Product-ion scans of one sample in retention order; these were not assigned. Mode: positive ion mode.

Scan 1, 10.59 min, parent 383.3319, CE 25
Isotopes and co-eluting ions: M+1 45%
81.071 <3>
83.086 <1>
95.086 <1>
109.102 <1>
157.101 <1>
175.112 <1>
247.242 <1>
365.323 <1>
383.332 <100>

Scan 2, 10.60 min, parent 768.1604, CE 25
110.927 <15>
203.180 <16>
226.848 <23>
226.872 <18>
341.308 <46>
380.877 <10>
413.778 <11>
486.538 <11>
627.536 <100>

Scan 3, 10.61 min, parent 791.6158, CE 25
86.097 <5>
120.967 <10>
125.001 <3>
164.009 <20>
184.074 <100>
185.077 <12>
342.310 <2>
606.557 <3>
628.541 <6>
649.517 <3>
650.523 <46>
748.500 <15>

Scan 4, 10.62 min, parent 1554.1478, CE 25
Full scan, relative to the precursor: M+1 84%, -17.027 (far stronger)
86.097 <3>
184.074 <100>
786.603 <25>

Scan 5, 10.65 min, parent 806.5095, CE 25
86.097 <5>
125.000 <2>
179.983 <3>
184.074 <100>
343.195 <5>
665.554 <28>
763.465 <5>

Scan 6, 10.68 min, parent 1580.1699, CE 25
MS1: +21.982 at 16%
86.097 <3>
184.074 <100>
185.077 <2>
812.622 <18>
813.629 <3>

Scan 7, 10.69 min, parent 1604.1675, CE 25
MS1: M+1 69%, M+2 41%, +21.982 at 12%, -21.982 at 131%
86.097 <16>
146.982 <27>
184.074 <100>
629.552 <6>
630.556 <5>
651.535 <33>
652.538 <31>
653.539 <4>
775.527 <22>
776.531 <22>
812.635 <3>
834.601 <44>
835.604 <49>
836.615 <22>

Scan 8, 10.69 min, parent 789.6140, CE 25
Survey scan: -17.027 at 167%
86.097 <6>
125.000 <2>
184.074 <100>
185.077 <34>
186.078 <25>
187.082 <3>
789.624 <9>

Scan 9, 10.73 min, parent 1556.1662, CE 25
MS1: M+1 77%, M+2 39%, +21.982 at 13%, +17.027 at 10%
86.097 <2>
184.074 <100>
812.619 <25>

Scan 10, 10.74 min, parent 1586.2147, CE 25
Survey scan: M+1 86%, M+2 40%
86.097 <4>
184.074 <100>
185.077 <2>
774.604 <9>
812.620 <10>
1586.214 <4>

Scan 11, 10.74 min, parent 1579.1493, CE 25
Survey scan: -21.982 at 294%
86.097 <14>
92.730 <3>
146.982 <33>
184.074 <29>
629.553 <12>
630.556 <2>
651.535 <65>
652.538 <12>
775.527 <48>
776.530 <9>
812.622 <2>
834.601 <100>
835.604 <23>

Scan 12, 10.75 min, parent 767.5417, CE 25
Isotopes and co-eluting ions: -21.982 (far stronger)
120.967 <48>
164.009 <95>
165.013 <4>
184.074 <7>
264.269 <5>
584.541 <14>
603.541 <5>
604.540 <46>
625.520 <10>
626.523 <100>
644.533 <4>
708.531 <13>
724.500 <44>
767.539 <63>

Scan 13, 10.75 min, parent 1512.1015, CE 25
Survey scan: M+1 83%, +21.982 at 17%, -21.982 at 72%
95.086 <4>
120.967 <12>
164.009 <37>
341.306 <21>
603.537 <100>
604.541 <9>
625.520 <20>
626.523 <21>
627.537 <84>
723.497 <13>
724.500 <13>
766.539 <38>
767.541 <41>
768.548 <9>

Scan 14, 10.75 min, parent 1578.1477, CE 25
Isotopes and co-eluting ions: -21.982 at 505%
86.097 <12>
92.731 <3>
146.982 <24>
184.074 <47>
185.078 <3>
629.553 <11>
651.535 <57>
775.527 <45>
812.619 <3>
834.601 <100>

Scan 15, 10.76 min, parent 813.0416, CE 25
86.097 <4>
125.000 <2>
184.074 <100>

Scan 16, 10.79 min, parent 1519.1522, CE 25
86.097 <3>
184.074 <100>
185.077 <3>
774.605 <21>
775.608 <8>

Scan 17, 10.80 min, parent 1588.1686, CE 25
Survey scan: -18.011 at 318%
86.097 <4>
125.000 <2>
184.074 <100>
185.077 <5>
812.620 <15>
813.622 <5>

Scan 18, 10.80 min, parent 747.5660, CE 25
81.071 <2>
86.097 <4>
125.001 <2>
184.074 <100>
185.077 <13>
604.540 <8>
605.544 <8>
606.547 <31>

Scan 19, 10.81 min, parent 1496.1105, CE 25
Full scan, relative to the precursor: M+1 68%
81.071 <3>
95.086 <3>
184.074 <32>
185.077 <2>
279.270 <3>
364.262 <17>
389.306 <51>
603.537 <100>
611.541 <6>
720.586 <3>
752.561 <4>
1187.763 <3>
1188.761 <7>

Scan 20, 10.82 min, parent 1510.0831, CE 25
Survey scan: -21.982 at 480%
85.168 <3>
120.967 <13>
164.009 <43>
184.074 <9>
603.537 <22>
624.512 <2>
625.519 <49>
643.529 <2>
723.496 <29>
766.538 <100>

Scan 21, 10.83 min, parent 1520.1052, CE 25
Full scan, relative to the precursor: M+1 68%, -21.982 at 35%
86.097 <3>
164.009 <9>
184.074 <100>
185.078 <7>
385.275 <23>
392.294 <10>
603.537 <45>
625.521 <4>
626.525 <3>
627.537 <6>
766.537 <7>
767.541 <6>
774.607 <13>
775.611 <14>

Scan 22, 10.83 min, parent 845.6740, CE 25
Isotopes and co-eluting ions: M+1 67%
95.086 <3>
102.129 <89>
109.102 <3>
184.074 <23>
335.167 <4>
336.170 <3>
603.537 <100>
786.596 <3>

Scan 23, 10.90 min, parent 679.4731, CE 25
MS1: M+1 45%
168.017 <9>
178.852 <9>
184.074 <12>
367.193 <9>
498.101 <9>
622.768 <9>
679.473 <100>

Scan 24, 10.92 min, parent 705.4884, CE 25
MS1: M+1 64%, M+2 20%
98.927 <7>
184.074 <30>
252.034 <7>
337.749 <6>
705.486 <100>

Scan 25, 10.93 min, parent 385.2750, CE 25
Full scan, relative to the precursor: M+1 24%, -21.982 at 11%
79.055 <14>
81.071 <17>
91.055 <16>
93.071 <18>
95.086 <14>
105.071 <13>
107.086 <12>
119.086 <12>
121.102 <9>
131.086 <13>
133.102 <11>
145.102 <9>
293.227 <10>
385.274 <100>

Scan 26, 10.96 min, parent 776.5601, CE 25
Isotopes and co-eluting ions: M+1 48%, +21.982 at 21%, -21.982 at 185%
79.055 <6>
81.070 <5>
85.102 <6>
120.967 <11>
164.009 <26>
184.074 <100>
185.078 <20>
186.078 <7>
385.275 <70>
392.293 <21>
613.557 <21>
635.539 <25>
733.515 <58>
776.555 <54>

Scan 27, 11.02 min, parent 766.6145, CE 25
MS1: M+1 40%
86.097 <4>
125.001 <2>
184.074 <100>
625.520 <3>
766.622 <5>

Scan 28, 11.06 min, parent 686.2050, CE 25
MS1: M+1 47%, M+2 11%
91.058 <27>
225.044 <29>
239.096 <40>
339.291 <36>
340.294 <35>
355.071 <39>
356.072 <24>
357.070 <46>
359.030 <87>
360.030 <48>
361.028 <100>
429.091 <38>
430.091 <28>
431.089 <77>

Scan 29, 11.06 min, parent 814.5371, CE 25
86.097 <5>
109.102 <3>
125.000 <3>
184.074 <100>
185.077 <17>
186.078 <4>
383.244 <2>
467.375 <5>

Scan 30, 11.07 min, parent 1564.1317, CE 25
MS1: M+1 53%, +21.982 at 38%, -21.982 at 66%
120.967 <30>
164.009 <80>
184.074 <17>
629.553 <54>
630.557 <20>
651.536 <59>
652.538 <58>
653.551 <50>
749.512 <30>
750.515 <30>
751.521 <4>
792.554 <92>
793.558 <100>
794.561 <14>

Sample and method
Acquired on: Thermo Q Exactive Plus Orbitrap
Run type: pooled QC
Method: positive mode, reversed phase C18
Sample: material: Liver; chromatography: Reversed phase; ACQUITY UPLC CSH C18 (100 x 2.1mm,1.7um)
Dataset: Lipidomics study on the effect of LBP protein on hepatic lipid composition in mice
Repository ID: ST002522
